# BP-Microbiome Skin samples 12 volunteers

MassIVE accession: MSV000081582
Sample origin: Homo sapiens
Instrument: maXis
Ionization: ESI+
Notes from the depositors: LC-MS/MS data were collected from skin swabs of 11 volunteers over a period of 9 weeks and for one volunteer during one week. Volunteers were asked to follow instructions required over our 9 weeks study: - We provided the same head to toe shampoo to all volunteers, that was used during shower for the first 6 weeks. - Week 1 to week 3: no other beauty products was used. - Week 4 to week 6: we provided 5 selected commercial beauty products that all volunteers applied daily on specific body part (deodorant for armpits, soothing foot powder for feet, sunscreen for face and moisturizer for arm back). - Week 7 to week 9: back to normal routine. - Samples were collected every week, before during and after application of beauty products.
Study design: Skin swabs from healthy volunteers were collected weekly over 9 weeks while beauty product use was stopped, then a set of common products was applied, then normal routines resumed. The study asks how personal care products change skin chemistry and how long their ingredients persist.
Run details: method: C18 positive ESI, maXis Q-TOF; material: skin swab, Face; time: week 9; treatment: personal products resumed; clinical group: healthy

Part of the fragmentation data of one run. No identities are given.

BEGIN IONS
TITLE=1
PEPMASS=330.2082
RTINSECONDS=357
80.957 49
91.050 33
95.087 30
95.889 35
99.115 40
109.097 35
123.120 33
131.084 41
133.095 41
135.123 57
139.145 39
145.029 34
149.055 83
153.123 35
159.026 40
161.081 32
177.133 38
219.172 44
221.187 37
248.262 35
249.158 33
267.128 45
268.266 44
293.157 45
296.235 46
297.245 40
313.194 100
315.240 47
END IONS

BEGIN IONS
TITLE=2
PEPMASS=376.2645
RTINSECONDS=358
97.094 24
125.091 28
130.118 22
143.099 39
153.090 34
187.210 26
197.152 28
199.125 59
217.147 100
220.080 37
231.211 26
233.098 39
249.229 34
253.203 26
287.086 25
310.216 22
313.197 27
335.159 42
337.090 27
338.332 23
339.236 24
341.262 33
342.265 33
355.133 27
357.136 30
359.229 47
359.262 30
361.241 29
END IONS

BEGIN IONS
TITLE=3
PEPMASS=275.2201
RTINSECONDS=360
77.917 9
81.073 51
95.080 32
133.099 24
170.108 37
174.043 58
183.178 40
184.173 100
185.820 11
192.138 31
201.181 46
219.189 43
224.233 70
239.186 47
241.229 50
253.785 5
257.210 88
257.931 18
259.169 47
259.210 35
275.216 59
END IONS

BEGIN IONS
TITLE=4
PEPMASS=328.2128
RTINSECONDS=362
85.103 42
95.070 28
97.094 24
99.124 53
109.103 32
117.052 40
123.111 36
138.097 27
182.209 29
202.061 29
219.204 34
221.197 27
231.227 100
232.231 33
243.265 47
248.260 24
248.301 25
267.237 26
279.237 28
287.978 35
291.189 26
295.195 30
296.293 59
313.195 26
321.167 25
321.236 33
326.240 32
326.333 34
END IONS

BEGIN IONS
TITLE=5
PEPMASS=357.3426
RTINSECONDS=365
81.068 28
95.085 27
121.103 21
137.127 39
142.130 33
186.091 35
187.101 31
192.166 30
239.061 23
239.251 28
241.186 26
245.223 22
253.140 29
285.216 29
292.205 29
294.220 23
296.294 95
296.340 31
297.306 28
298.300 24
301.155 38
316.098 23
321.251 23
322.246 22
339.251 24
341.279 25
355.153 24
357.345 100
END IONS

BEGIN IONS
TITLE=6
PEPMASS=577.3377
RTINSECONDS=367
133.060 88
161.124 69
167.109 79
179.046 67
193.082 69
228.959 85
249.120 95
261.150 72
280.246 56
295.155 63
317.153 73
331.331 59
338.743 72
345.216 63
358.694 63
377.175 65
407.281 59
431.320 85
441.148 57
447.265 64
463.289 69
465.178 68
465.255 69
499.405 100
526.265 57
528.118 64
559.368 57
575.311 79
END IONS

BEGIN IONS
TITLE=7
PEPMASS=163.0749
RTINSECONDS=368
84.959 32
105.030 59
106.040 22
121.101 24
125.984 29
135.037 19
157.017 33
163.072 100
END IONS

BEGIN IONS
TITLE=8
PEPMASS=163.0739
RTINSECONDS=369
103.054 26
105.034 55
106.046 17
163.073 100
END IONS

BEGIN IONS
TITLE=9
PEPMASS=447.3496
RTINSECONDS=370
109.099 11
127.075 17
139.115 13
223.056 14
223.142 11
259.220 12
263.236 13
277.208 15
303.162 12
312.242 11
313.172 14
321.136 14
344.297 17
347.209 16
365.126 11
373.677 17
383.303 11
389.351 11
389.959 14
393.171 12
398.751 14
409.151 14
411.168 13
413.259 11
421.111 15
427.278 16
429.178 13
447.351 100
END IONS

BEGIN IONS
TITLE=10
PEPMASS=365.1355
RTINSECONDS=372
135.106 12
145.093 18
151.090 22
153.078 13
159.114 21
161.093 20
163.108 18
175.138 25
187.144 17
215.007 21
217.090 29
221.145 28
224.010 20
262.124 16
273.195 18
294.028 23
321.239 18
322.355 16
325.221 22
326.337 14
326.699 14
326.861 11
345.189 18
349.275 17
363.172 18
363.218 24
363.256 18
365.130 100
END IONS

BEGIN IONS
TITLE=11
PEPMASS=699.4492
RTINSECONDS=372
133.091 76
155.112 67
168.105 68
171.118 63
173.087 77
189.127 76
189.157 74
224.076 80
228.180 66
252.182 100
289.140 67
293.122 82
302.671 93
330.223 65
383.174 65
399.219 85
407.175 74
412.168 65
425.270 72
451.253 71
478.067 93
482.140 66
523.276 78
548.525 65
582.272 72
623.765 71
667.544 76
697.918 79
END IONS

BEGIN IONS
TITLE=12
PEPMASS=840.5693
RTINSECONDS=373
89.054 50
133.083 88
157.092 42
165.094 100
175.096 52
193.120 38
225.184 46
233.191 40
235.152 36
241.202 59
278.212 39
361.228 39
369.172 52
387.276 38
407.224 52
427.290 39
437.235 36
485.223 54
495.303 53
505.071 41
569.123 38
571.036 51
578.815 36
590.113 40
608.862 41
806.484 43
837.534 38
840.567 83
END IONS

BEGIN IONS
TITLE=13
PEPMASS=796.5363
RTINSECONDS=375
89.059 61
133.090 100
229.145 40
233.183 45
274.165 41
281.254 50
342.255 48
345.145 45
365.122 59
389.213 45
421.210 42
441.254 40
451.130 41
453.303 48
455.197 43
457.210 44
459.278 41
461.269 40
501.243 42
513.427 45
517.127 41
556.360 43
571.362 43
608.340 43
731.353 41
742.529 47
779.522 45
796.547 78
END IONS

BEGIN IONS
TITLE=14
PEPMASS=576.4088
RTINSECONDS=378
80.056 57
85.066 47
121.061 44
124.074 48
133.082 45
155.112 52
168.089 46
189.118 44
252.119 61
253.218 39
277.132 41
277.231 45
279.104 38
293.211 43
309.204 45
359.190 38
365.132 41
366.137 45
386.082 44
402.236 48
405.243 49
418.248 38
505.110 45
559.393 100
566.369 51
570.996 61
573.250 50
574.375 40
END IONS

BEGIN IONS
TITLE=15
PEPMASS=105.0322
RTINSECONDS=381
105.034 100
END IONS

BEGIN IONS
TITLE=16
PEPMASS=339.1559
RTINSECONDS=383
139.108 41
142.935 100
166.156 39
275.193 49
291.206 37
296.286 40
297.170 44
309.184 34
316.133 48
337.103 81
337.185 48
337.228 50
339.156 58
END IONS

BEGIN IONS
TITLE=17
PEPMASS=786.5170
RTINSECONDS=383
87.047 14
107.078 15
129.057 16
155.068 13
161.048 12
164.916 14
171.063 14
205.082 12
227.203 100
228.203 13
232.128 20
243.132 12
362.779 18
366.236 13
367.196 13
386.818 13
392.201 14
411.217 14
429.253 14
437.234 16
467.220 12
487.226 35
492.308 13
514.379 13
531.245 27
770.488 16
782.958 13
786.515 38
END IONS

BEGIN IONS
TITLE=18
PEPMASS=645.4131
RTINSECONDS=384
119.094 24
120.955 29
128.112 25
138.963 22
147.110 20
176.124 20
204.872 24
247.241 22
256.242 20
259.169 24
287.200 21
313.227 22
317.174 100
318.174 27
334.208 21
335.196 23
351.158 19
353.221 19
365.132 20
365.146 25
369.165 28
378.299 19
409.328 21
449.124 20
449.318 23
490.827 20
611.071 32
643.390 24
END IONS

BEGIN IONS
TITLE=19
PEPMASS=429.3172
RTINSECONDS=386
103.048 43
111.115 34
116.920 37
133.083 35
147.076 41
183.185 49
193.079 37
217.120 40
227.209 36
229.941 39
231.019 21
255.153 36
295.084 37
299.189 21
301.152 31
308.982 32
315.187 25
341.195 24
367.258 23
370.924 23
372.262 42
378.219 40
395.844 49
410.164 41
413.305 21
420.762 44
427.231 30
429.313 100
END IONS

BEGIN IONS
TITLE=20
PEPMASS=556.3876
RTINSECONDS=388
93.072 9
117.088 14
121.060 11
124.088 11
133.103 10
135.114 11
143.099 11
159.112 13
164.075 9
175.078 9
187.099 10
219.138 9
249.877 12
251.193 9
255.234 9
277.107 15
279.192 19
337.241 11
380.240 9
408.152 9
460.385 9
465.346 9
473.346 100
474.350 47
475.350 14
480.128 9
537.374 9
553.273 9
END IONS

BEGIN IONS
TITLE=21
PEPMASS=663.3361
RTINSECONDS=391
112.117 4
143.101 4
165.136 4
243.118 4
255.226 4
281.209 4
287.151 5
323.007 4
333.121 4
344.892 4
349.239 4
369.195 4
382.215 4
384.200 4
395.267 7
419.340 4
487.293 4
541.422 6
543.388 22
544.384 7
548.336 4
575.325 4
583.434 5
583.546 4
584.344 4
660.485 6
661.438 6
663.334 100
END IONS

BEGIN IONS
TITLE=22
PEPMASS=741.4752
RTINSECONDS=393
89.058 26
90.061 23
117.090 21
127.120 23
133.085 58
165.092 31
177.110 38
221.135 39
249.183 21
257.249 22
325.168 20
328.212 24
337.233 23
370.181 21
396.279 21
409.313 23
413.014 22
441.283 22
459.277 27
471.287 20
611.335 22
644.496 100
645.502 39
646.496 26
646.530 23
682.446 20
733.379 20
739.504 24
END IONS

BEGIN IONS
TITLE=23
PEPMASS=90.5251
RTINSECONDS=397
79.016 44
88.022 100
END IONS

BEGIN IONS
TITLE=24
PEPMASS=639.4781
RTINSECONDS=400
97.098 29
117.086 26
166.093 29
193.126 27
226.114 24
231.207 23
235.167 22
251.085 32
253.068 29
255.219 25
301.114 23
317.694 30
323.246 31
325.234 41
326.233 27
337.160 24
337.233 100
338.242 32
363.249 27
365.260 28
381.260 24
393.147 28
402.321 36
419.335 25
427.283 32
436.330 24
443.338 23
637.441 30
END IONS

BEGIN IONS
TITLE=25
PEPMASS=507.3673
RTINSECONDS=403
89.060 58
93.069 36
109.069 39
111.075 43
117.088 33
121.108 47
124.081 37
127.109 34
133.085 63
135.116 35
143.107 68
153.153 34
169.186 33
201.163 33
222.137 40
247.207 37
289.209 39
311.236 33
317.698 33
335.753 43
338.238 33
347.310 33
358.980 34
437.344 33
490.357 41
498.863 100
499.350 37
501.824 38
END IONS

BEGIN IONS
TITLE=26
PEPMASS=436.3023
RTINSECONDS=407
109.098 5
169.078 7
177.112 7
188.128 7
189.136 9
191.175 6
201.148 5
227.137 6
239.144 7
241.217 7
247.248 7
269.169 7
286.968 6
306.241 5
315.353 7
329.253 7
333.190 5
347.255 6
353.172 7
356.289 7
383.273 5
390.181 6
396.204 6
403.331 6
417.133 7
421.352 12
422.347 6
436.302 100
END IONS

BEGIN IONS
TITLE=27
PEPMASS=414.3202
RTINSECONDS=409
86.058 9
108.917 7
123.078 15
165.087 17
176.982 15
182.121 17
183.979 19
187.994 19
188.126 94
188.154 20
189.129 25
206.139 27
207.142 12
209.183 16
210.095 10
236.917 13
240.989 14
344.223 9
354.164 15
355.235 15
368.165 7
380.290 8
381.347 21
395.298 15
397.170 8
397.311 15
398.205 15
414.319 100
END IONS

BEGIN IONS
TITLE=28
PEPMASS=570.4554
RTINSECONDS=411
85.104 20
94.072 18
95.049 31
101.058 14
103.036 16
111.119 13
133.084 12
175.097 15
177.094 13
177.115 13
180.104 13
193.046 13
217.129 12
227.239 20
243.179 20
256.237 18
315.297 29
351.204 14
357.250 14
401.257 18
487.362 25
488.361 40
553.435 29
554.420 49
561.874 15
567.333 12
568.342 15
570.456 100
END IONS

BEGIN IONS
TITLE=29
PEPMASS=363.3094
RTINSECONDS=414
89.057 42
90.973 26
93.072 40
99.129 30
107.066 29
113.129 39
116.105 36
133.008 29
133.088 48
147.117 25
149.004 26
149.130 37
170.196 21
177.119 39
182.217 43
191.178 29
195.123 64
203.855 31
209.131 22
225.051 22
241.216 43
246.891 33
258.245 24
275.131 23
333.672 39
342.963 29
345.335 38
363.306 100
END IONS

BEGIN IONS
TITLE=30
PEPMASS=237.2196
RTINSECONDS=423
112.081 57
117.064 8
121.097 100
122.101 57
129.127 61
131.080 35
137.129 55
141.125 62
149.133 48
154.015 42
163.076 60
163.182 59
219.217 37
220.213 38
223.155 31
END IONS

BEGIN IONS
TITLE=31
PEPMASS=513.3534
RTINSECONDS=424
113.095 18
126.096 18
140.066 17
141.073 15
143.011 16
143.104 15
158.964 16
165.092 17
188.155 15
191.098 24
191.170 16
203.098 17
203.134 17
247.163 16
251.196 18
263.082 16
275.161 24
279.229 17
309.242 20
389.325 18
395.306 15
397.266 33
453.309 20
454.355 15
457.322 16
481.313 17
495.392 16
513.351 100
END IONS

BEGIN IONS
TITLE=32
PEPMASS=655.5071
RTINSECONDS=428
99.081 23
115.110 35
123.129 22
133.087 63
135.084 30
146.097 22
153.126 20
173.154 30
174.182 19
179.107 22
188.136 18
221.187 18
227.179 19
238.026 21
242.225 20
243.064 21
292.916 24
298.199 24
339.251 100
339.303 19
340.247 29
391.308 18
436.218 19
453.195 18
453.360 24
599.428 18
652.399 22
653.437 23
END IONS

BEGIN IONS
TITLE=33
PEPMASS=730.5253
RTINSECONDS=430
99.042 41
99.081 37
133.086 45
191.106 36
194.025 60
227.176 42
255.233 84
256.232 43
259.166 49
274.192 39
274.281 36
281.255 40
283.261 67
290.303 40
323.192 37
362.223 56
377.267 100
391.238 42
399.281 45
417.226 46
429.291 39
525.864 45
597.269 52
651.313 42
727.491 40
727.952 41
728.408 39
730.532 76
END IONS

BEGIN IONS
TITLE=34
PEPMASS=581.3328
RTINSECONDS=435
90.059 4
215.060 5
223.206 4
228.118 4
233.120 4
235.125 4
254.030 4
305.174 6
309.197 4
313.298 4
358.720 4
480.489 5
494.512 5
496.413 4
498.465 4
501.267 4
501.376 100
501.447 5
501.887 4
502.379 28
503.385 9
507.393 4
537.429 4
546.458 4
561.514 4
576.885 4
578.360 4
579.360 11
END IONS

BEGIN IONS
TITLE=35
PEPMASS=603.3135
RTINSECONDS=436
120.082 5
122.030 5
133.086 5
141.094 6
156.070 5
170.978 5
233.081 4
239.080 11
241.103 5
241.143 6
265.095 5
269.241 5
289.185 5
323.242 5
348.185 5
428.122 5
439.200 6
499.349 4
517.261 4
523.346 6
523.419 5
524.465 6
564.250 6
566.310 4
567.337 5
600.339 7
600.451 6
603.314 100
END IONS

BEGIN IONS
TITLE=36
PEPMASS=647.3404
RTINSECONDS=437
121.105 3
133.086 3
164.100 3
175.115 3
195.065 3
220.966 3
221.078 4
239.086 3
296.236 3
307.195 3
317.022 2
323.264 3
331.190 4
348.256 3
351.140 3
356.206 3
371.901 4
380.177 3
435.338 3
489.213 3
517.315 3
524.361 3
527.390 13
528.388 4
592.982 3
641.729 3
645.441 6
647.340 100
END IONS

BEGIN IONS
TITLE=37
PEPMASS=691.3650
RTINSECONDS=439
133.088 8
140.076 6
265.250 5
284.113 5
288.162 5
311.054 5
334.206 5
335.249 5
337.099 5
339.255 7
347.260 12
351.250 5
353.132 6
355.254 6
359.240 5
365.264 19
365.370 5
366.290 5
378.334 8
413.192 5
464.248 4
571.410 15
572.421 5
590.428 6
656.513 5
688.411 5
688.453 5
691.366 100
END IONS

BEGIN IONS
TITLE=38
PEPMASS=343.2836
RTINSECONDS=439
81.071 34
88.890 38
93.069 44
95.085 72
97.065 48
109.101 29
121.099 29
125.098 34
129.096 33
129.127 34
135.118 41
139.111 31
153.136 36
163.071 52
165.118 31
169.086 29
169.155 32
171.134 30
233.226 100
237.220 28
240.237 33
251.237 63
269.239 34
279.275 36
301.131 36
325.270 71
341.261 39
343.279 66
END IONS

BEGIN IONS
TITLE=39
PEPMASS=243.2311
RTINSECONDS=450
85.027 24
85.100 29
93.071 13
111.082 30
121.101 10
123.111 17
125.093 30
126.140 31
149.130 22
187.069 24
191.173 17
205.242 28
208.209 22
210.003 17
225.218 14
226.224 24
227.197 28
238.917 17
243.229 100
END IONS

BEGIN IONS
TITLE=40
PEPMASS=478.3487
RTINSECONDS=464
93.069 9
125.055 7
149.019 9
173.132 8
185.122 7
191.183 9
199.027 9
210.117 10
229.197 7
243.157 10
247.185 8
251.046 19
259.141 9
281.045 7
299.254 8
307.107 16
339.277 8
351.137 7
363.164 7
364.171 7
365.861 7
414.340 8
419.233 10
420.234 9
429.332 7
459.323 7
475.294 10
478.350 100
END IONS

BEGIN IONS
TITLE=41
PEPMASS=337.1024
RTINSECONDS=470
101.094 28
141.163 36
169.197 30
173.014 4
205.191 28
209.094 26
211.122 4
212.198 26
287.225 9
319.259 23
321.316 23
335.255 68
335.278 30
335.293 30
337.103 100
END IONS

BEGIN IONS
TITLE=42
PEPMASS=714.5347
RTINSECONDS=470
113.060 49
124.079 77
133.086 55
189.122 46
195.101 45
227.158 58
256.835 44
283.262 100
317.659 48
355.213 53
365.355 50
369.188 50
405.434 54
451.213 44
453.323 48
455.251 48
513.326 51
523.037 53
574.644 50
577.392 49
589.415 47
649.073 48
650.649 43
679.449 45
694.554 45
710.402 49
712.455 96
714.543 77
END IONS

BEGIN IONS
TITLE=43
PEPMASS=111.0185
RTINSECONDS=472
97.009 58
99.510 100
99.622 14
99.837 9
100.537 35
108.514 52
END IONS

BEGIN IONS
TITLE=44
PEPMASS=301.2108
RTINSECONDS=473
95.088 8
96.088 9
100.119 12
161.129 10
229.215 6
240.242 20
257.186 7
257.272 7
258.247 9
259.255 7
261.241 12
262.242 9
266.129 10
267.177 10
275.254 3
276.259 10
285.291 8
299.248 9
299.282 6
301.211 100
END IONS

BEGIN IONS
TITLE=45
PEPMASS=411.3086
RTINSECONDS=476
123.038 26
174.109 32
183.177 29
209.120 24
223.072 27
236.168 32
242.844 19
243.843 4
247.207 28
251.174 29
259.176 4
266.167 46
294.203 15
302.157 42
313.126 10
345.213 22
352.233 15
355.130 33
377.299 22
391.285 14
395.405 27
409.245 26
411.306 100
END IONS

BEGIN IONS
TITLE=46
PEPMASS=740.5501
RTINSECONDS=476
95.084 11
115.108 26
117.088 12
121.099 15
133.080 25
136.126 14
149.094 13
163.147 11
231.195 12
250.145 12
252.982 12
309.276 100
310.283 22
311.271 12
329.199 11
353.310 11
365.131 12
384.243 12
395.208 12
406.335 12
411.278 12
415.259 18
464.827 12
528.717 11
558.372 12
650.897 12
723.519 16
740.548 59
END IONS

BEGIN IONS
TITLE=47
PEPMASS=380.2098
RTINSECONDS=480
97.101 15
133.086 16
149.135 17
151.094 35
153.019 20
158.994 28
172.991 20
184.992 20
193.038 19
195.026 19
197.011 19
199.067 18
205.143 17
209.087 19
215.040 18
223.087 17
227.039 19
255.071 19
255.267 15
263.079 16
297.137 21
314.990 21
339.062 15
339.185 41
340.188 25
357.188 100
359.189 28
361.337 25
END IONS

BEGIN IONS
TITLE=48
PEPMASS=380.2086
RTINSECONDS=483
131.114 85
144.993 61
151.091 58
153.015 66
156.028 72
158.150 56
170.986 51
177.028 65
187.005 66
189.000 54
191.000 65
199.030 61
203.019 62
205.188 53
217.047 68
224.092 68
232.074 78
235.052 52
245.068 72
255.067 51
297.132 73
302.022 58
335.269 55
340.868 61
357.198 100
358.199 53
362.326 73
365.295 52
END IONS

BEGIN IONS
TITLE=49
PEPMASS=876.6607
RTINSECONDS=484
117.090 42
133.085 39
140.158 36
143.106 33
155.177 38
169.130 37
177.112 67
209.120 28
221.134 30
241.215 28
265.144 29
269.271 38
281.241 31
313.309 31
315.228 31
325.154 43
348.185 34
363.170 32
380.127 30
407.273 36
443.272 32
492.370 68
495.349 34
517.257 35
541.284 39
838.440 30
873.588 37
876.659 100
END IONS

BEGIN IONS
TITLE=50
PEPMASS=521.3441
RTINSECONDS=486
97.102 15
100.081 11
107.087 12
117.053 14
125.102 15
133.081 15
142.937 10
146.987 12
149.060 10
163.066 11
171.116 11
173.080 13
177.128 11
205.114 11
221.146 14
227.128 19
246.146 14
283.263 13
296.161 11
310.294 17
442.349 15
483.370 18
484.362 26
485.365 12
489.352 14
503.407 11
519.438 11
521.346 100
END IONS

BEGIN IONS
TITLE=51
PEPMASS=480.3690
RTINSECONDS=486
85.025 13
128.111 14
133.082 16
145.051 19
159.114 12
195.009 18
195.126 12
205.123 14
205.197 17
210.104 11
215.113 15
219.214 15
229.041 13
239.151 21
266.248 16
279.225 13
287.181 15
293.175 14
398.149 12
408.180 12
409.346 13
424.412 16
435.363 36
436.376 14
465.290 12
465.414 14
478.343 12
480.366 100
END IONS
